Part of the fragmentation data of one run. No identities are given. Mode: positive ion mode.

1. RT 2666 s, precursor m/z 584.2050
LOW [below 10%]: 313.0952 311.0977
HIGH [above 30% of base peak]: 239.0757 238.0796 237.0791

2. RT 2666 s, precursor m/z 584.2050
LOW [below 10%]: 373.0973 238.0229
MID [10-30%]: 239.0214 237.0400
HIGH [above 30% of base peak]: 535.1046

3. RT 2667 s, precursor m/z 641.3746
LOW [below 10%]: 581.3665 577.6023 543.3201
MID [10-30%]: 624.5546 585.2836 578.5953 456.4156
HIGH [above 30% of base peak]: 623.4642 517.5349 194.9194

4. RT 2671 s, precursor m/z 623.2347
MID [10-30%]: 604.5543 372.1623 195.0666
HIGH [above 30% of base peak]: 605.4531 578.6359 577.5831 567.3191 566.3840 563.3274 313.2430

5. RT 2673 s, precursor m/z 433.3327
MID [10-30%]: 307.2012 293.1017 149.0129 99.0699
HIGH [above 30% of base peak]: 322.8609 320.9138 289.1022 275.0893 141.0347 127.0792

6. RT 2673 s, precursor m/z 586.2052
LOW [below 10%]: 313.0956
MID [10-30%]: 241.0719 240.0769
HIGH [above 30% of base peak]: 239.0758 238.0797 237.0791

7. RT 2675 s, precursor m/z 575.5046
LOW [below 10%]: 530.4604 515.4133 501.3919 245.2260
MID [10-30%]: 557.5411 319.2516 313.2524 239.2417
HIGH [above 30% of base peak]: 575.4991 263.1943

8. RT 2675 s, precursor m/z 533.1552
LOW [below 10%]: 359.0249 339.0543 221.0846
MID [10-30%]: 225.0426 163.0605
HIGH [above 30% of base peak]: 311.0982 237.0789

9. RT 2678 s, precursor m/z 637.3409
LOW [below 10%]: 581.2114 432.0786 385.2044 353.1519 337.1497 311.0765
MID [10-30%]: 367.1850
HIGH [above 30% of base peak]: 637.3438 431.1614 375.0926

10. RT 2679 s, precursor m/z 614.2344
LOW [below 10%]: 597.4624 596.3030 558.3636 357.1776 328.2371
MID [10-30%]: 537.2717
HIGH [above 30% of base peak]: 569.3051 327.2344

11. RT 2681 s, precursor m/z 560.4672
LOW [below 10%]: 502.4211 500.3472 462.4057 439.3244
MID [10-30%]: 543.4556 497.3233 479.2701
HIGH [above 30% of base peak]: 542.4652 515.2924 461.3891

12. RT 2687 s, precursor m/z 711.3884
LOW [below 10%]: 693.4531 665.6459 531.5940 369.2987
MID [10-30%]: 648.5170
HIGH [above 30% of base peak]: 666.5317 653.3673

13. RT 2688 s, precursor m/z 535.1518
LOW [below 10%]: 489.3337 477.3653 311.9757
MID [10-30%]: 517.4279 516.5742 313.1133 310.9848
HIGH [above 30% of base peak]: 239.0262 238.0491 237.0047

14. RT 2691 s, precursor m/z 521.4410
MID [10-30%]: 505.2621 485.2580 475.3290 463.3141 281.1397 265.1428
HIGH [above 30% of base peak]: 504.3689 503.3431 476.3610 461.3204

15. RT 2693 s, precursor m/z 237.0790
LOW [below 10%]: 223.0637 134.9787
HIGH [above 30% of base peak]: 237.0794 195.0361 116.9682

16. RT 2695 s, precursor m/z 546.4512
LOW [below 10%]: 486.2065 465.2727 361.3385
MID [10-30%]: 501.3088 483.3881
HIGH [above 30% of base peak]: 529.4355 528.3373 447.3113

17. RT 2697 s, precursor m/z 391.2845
LOW [below 10%]: 373.2330
MID [10-30%]: 260.9680 166.9656
HIGH [above 30% of base peak]: 279.0953 149.0050 113.0938

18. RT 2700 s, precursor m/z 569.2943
MID [10-30%]: 513.2314 401.1067
HIGH [above 30% of base peak]: 457.1693

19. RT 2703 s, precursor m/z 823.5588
LOW [below 10%]: 646.4553 602.5224 341.3076 223.0164 185.0766
MID [10-30%]: 120.9660 104.1068
HIGH [above 30% of base peak]: 305.9801 222.0135 184.0732

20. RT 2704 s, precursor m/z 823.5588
MID [10-30%]: 787.4902 705.6732
HIGH [above 30% of base peak]: 806.6150 805.6870 778.4354 764.6404 638.6537 305.9138 221.9947 184.0165

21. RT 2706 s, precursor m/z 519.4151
MID [10-30%]: 463.1534 389.3860 387.3362 281.1624
HIGH [above 30% of base peak]: 503.3056 502.6701 501.5768 500.8277 474.3584 415.0833

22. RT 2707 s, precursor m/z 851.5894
LOW [below 10%]: 793.4936 668.6047 522.2534 463.2199 284.0287
MID [10-30%]: 750.4564 184.0732
HIGH [above 30% of base peak]: 819.4715 243.9958 102.0552

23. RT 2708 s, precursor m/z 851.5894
LOW [below 10%]: 496.2928
MID [10-30%]: 566.2941 385.2677 324.2413
HIGH [above 30% of base peak]: 806.5380 607.5247

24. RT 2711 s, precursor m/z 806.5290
MID [10-30%]: 719.6465 705.5261 665.6266 625.6305 533.5264
HIGH [above 30% of base peak]: 788.5927 621.5687 607.6136 589.5641 184.0144

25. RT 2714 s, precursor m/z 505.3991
LOW [below 10%]: 496.6067 283.1804
MID [10-30%]: 489.0984 488.3625 459.7171 447.3058 445.3693 281.1482
HIGH [above 30% of base peak]: 487.3747 460.4776

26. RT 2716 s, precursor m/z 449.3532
MID [10-30%]: 431.4051 309.1736 308.2548 99.1129 85.1064
HIGH [above 30% of base peak]: 291.1434 290.1815 289.2482 142.1156 141.1194

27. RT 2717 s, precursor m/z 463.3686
HIGH [above 30% of base peak]: 446.1607 445.4491 351.2182 305.1435 304.2490 291.1652 290.1494 156.1186 142.1177 141.0578

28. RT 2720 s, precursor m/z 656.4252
LOW [below 10%]: 443.1763 118.0499
MID [10-30%]: 611.3637
HIGH [above 30% of base peak]: 555.3015 499.2392

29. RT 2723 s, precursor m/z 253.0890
LOW [below 10%]: 179.0416 151.0138
MID [10-30%]: 217.1350 197.0956 193.0310 169.0409 123.1298
HIGH [above 30% of base peak]: 235.1970 210.9851 195.0345

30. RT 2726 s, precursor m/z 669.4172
MID [10-30%]: 651.5738 611.4102 606.5926 545.6526 504.2061 432.1417 431.0504
HIGH [above 30% of base peak]: 624.4080 613.2242 563.9740

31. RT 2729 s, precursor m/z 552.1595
LOW [below 10%]: 534.2521
MID [10-30%]: 535.1128 503.1337
HIGH [above 30% of base peak]: 237.1071

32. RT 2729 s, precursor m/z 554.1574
MID [10-30%]: 238.0801
HIGH [above 30% of base peak]: 239.0757 237.0792

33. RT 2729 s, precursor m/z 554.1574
LOW [below 10%]: 535.4214 509.3960 508.3961 491.4248
HIGH [above 30% of base peak]: 536.8689 505.0982 239.0041 238.0266 237.0151

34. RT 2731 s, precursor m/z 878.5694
LOW [below 10%]: 693.5880 634.6323
MID [10-30%]: 860.7327 793.6104 791.4905
HIGH [above 30% of base peak]: 183.9631

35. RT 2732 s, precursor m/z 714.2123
HIGH [above 30% of base peak]: 669.4202 578.5887 577.4954 449.1612 393.1595 375.2510 371.0305 355.0631 265.2449 154.8889

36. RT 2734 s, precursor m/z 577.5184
LOW [below 10%]: 559.4292 517.5452 503.5431 321.2735 247.2545 135.0895 123.1068
MID [10-30%]: 239.1873
HIGH [above 30% of base peak]: 577.5106 265.1748

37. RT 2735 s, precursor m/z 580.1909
MID [10-30%]: 571.5415 506.4981 477.4079 323.2969 266.3284 240.2819
HIGH [above 30% of base peak]: 562.5316 561.5107 535.4481 517.5739

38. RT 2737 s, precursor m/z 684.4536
MID [10-30%]: 555.3016 499.2404 225.0428 184.0732 149.0448
HIGH [above 30% of base peak]: 429.0884 359.0286 355.0697 341.0177 221.0840

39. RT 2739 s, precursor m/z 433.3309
MID [10-30%]: 307.1558 293.1851 148.9532
HIGH [above 30% of base peak]: 322.9014 320.9066 289.0896 275.0658 141.0510 127.0139 85.0954

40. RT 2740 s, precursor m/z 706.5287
MID [10-30%]: 185.9940 185.0213
HIGH [above 30% of base peak]: 184.0210

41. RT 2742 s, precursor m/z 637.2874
LOW [below 10%]: 619.4206 525.2206 393.0722 313.0537 311.1061
MID [10-30%]: 450.1100 369.1086
HIGH [above 30% of base peak]: 581.2341 449.1235

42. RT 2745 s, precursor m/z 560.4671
LOW [below 10%]: 543.5005 525.4062 502.4522 500.2138 479.3664 177.1909
MID [10-30%]: 515.4412 497.2483
HIGH [above 30% of base peak]: 542.4285 461.3788

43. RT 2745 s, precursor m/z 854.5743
LOW [below 10%]: 655.5080 487.2184 305.9813 124.0369 102.0549
MID [10-30%]: 767.4597 207.9978 120.9662
HIGH [above 30% of base peak]: 222.0136 184.0733

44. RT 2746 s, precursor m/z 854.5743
LOW [below 10%]: 822.5686 655.5761
MID [10-30%]: 795.6227 768.6744 633.6445
HIGH [above 30% of base peak]: 836.6451 767.4364 753.5166 669.4901 221.9240

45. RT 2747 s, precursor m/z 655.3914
LOW [below 10%]: 598.2794 597.4926 591.7204 543.2635 385.2207
MID [10-30%]: 638.3379 637.3523 592.5799 195.0693
HIGH [above 30% of base peak]: 599.2783

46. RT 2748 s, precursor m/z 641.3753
HIGH [above 30% of base peak]: 453.1338 452.1357 451.1219 348.2873 340.3824 296.0973 283.2662 268.9124 199.1707 146.9810

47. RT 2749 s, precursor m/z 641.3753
MID [10-30%]: 596.3865 583.3799 581.2293 578.4703 565.6609 456.3726
HIGH [above 30% of base peak]: 624.5043 623.5413 517.4292 195.0028

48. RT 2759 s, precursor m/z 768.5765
LOW [below 10%]: 239.2369 184.0732 109.1012 95.0856
MID [10-30%]: 313.2738
HIGH [above 30% of base peak]: 551.5026 198.9740

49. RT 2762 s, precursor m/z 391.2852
LOW [below 10%]: 373.3312
MID [10-30%]: 260.9777 166.9830 71.1053
HIGH [above 30% of base peak]: 279.1183 148.9679 113.0714

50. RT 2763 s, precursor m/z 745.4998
LOW [below 10%]: 591.4883 489.3463
HIGH [above 30% of base peak]: 573.4768 551.5040 194.9244

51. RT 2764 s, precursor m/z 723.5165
LOW [below 10%]: 546.9956 363.1265 312.3355 239.1713 185.0757 148.9965
MID [10-30%]: 146.9820
HIGH [above 30% of base peak]: 664.4684 540.4747 184.0733

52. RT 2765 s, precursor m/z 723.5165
LOW [below 10%]: 706.5265 665.5057 597.6162 552.6854 364.2689 360.2866 184.1023
MID [10-30%]: 705.6066 365.3167
HIGH [above 30% of base peak]: 664.5497

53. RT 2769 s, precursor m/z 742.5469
LOW [below 10%]: 684.5094 641.4470
MID [10-30%]: 725.5701 696.6055 649.4684
HIGH [above 30% of base peak]: 724.6311 697.4597 683.4375 601.5044 183.9531

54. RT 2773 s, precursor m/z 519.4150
MID [10-30%]: 503.2177 502.3044 456.3093
HIGH [above 30% of base peak]: 501.5137 474.3819 416.1503 415.0668 297.0354 280.9810 163.0202

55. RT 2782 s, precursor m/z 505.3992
LOW [below 10%]: 283.9294
MID [10-30%]: 488.4329 343.1674 221.1519
HIGH [above 30% of base peak]: 487.5015 460.3600 417.0979 283.0491 282.0454 281.0500

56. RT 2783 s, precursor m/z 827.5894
LOW [below 10%]: 809.5522 768.4849 767.5342 496.2877
MID [10-30%]: 361.2443 324.2352
HIGH [above 30% of base peak]: 782.5197 583.5142 542.2642

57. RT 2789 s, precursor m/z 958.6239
LOW [below 10%]: 913.7429 900.7264 898.6505 826.7142 574.6406
MID [10-30%]: 940.8962 899.7119 651.6582
HIGH [above 30% of base peak]: 653.6617 652.6808

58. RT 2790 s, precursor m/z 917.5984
LOW [below 10%]: 728.0278 661.1006 646.9693 507.6791 267.0827 216.9980 214.1073
MID [10-30%]: 184.0726
HIGH [above 30% of base peak]: 195.0358 116.9680

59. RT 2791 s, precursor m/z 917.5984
MID [10-30%]: 469.3344
HIGH [above 30% of base peak]: 899.7590 799.6471 743.5922 742.4843 686.4054 564.4581 362.2340 219.1428 194.9525

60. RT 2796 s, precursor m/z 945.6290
LOW [below 10%]: 826.5293
MID [10-30%]: 799.6519 783.6075 725.5687 564.4050 362.1616 261.0759 219.1558
HIGH [above 30% of base peak]: 624.3999 279.1049

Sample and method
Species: Mus musculus
Acquired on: LTQ Orbitrap Velos Pro
Run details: time: 1 days; treatment: mock inoculation (PBS); material: lung; method: lipidomics LC-MS/MS positive mode, LTQ Orbitrap Velos Pro
Dataset: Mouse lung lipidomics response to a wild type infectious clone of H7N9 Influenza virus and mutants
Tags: omics, lipidomics, H7N9
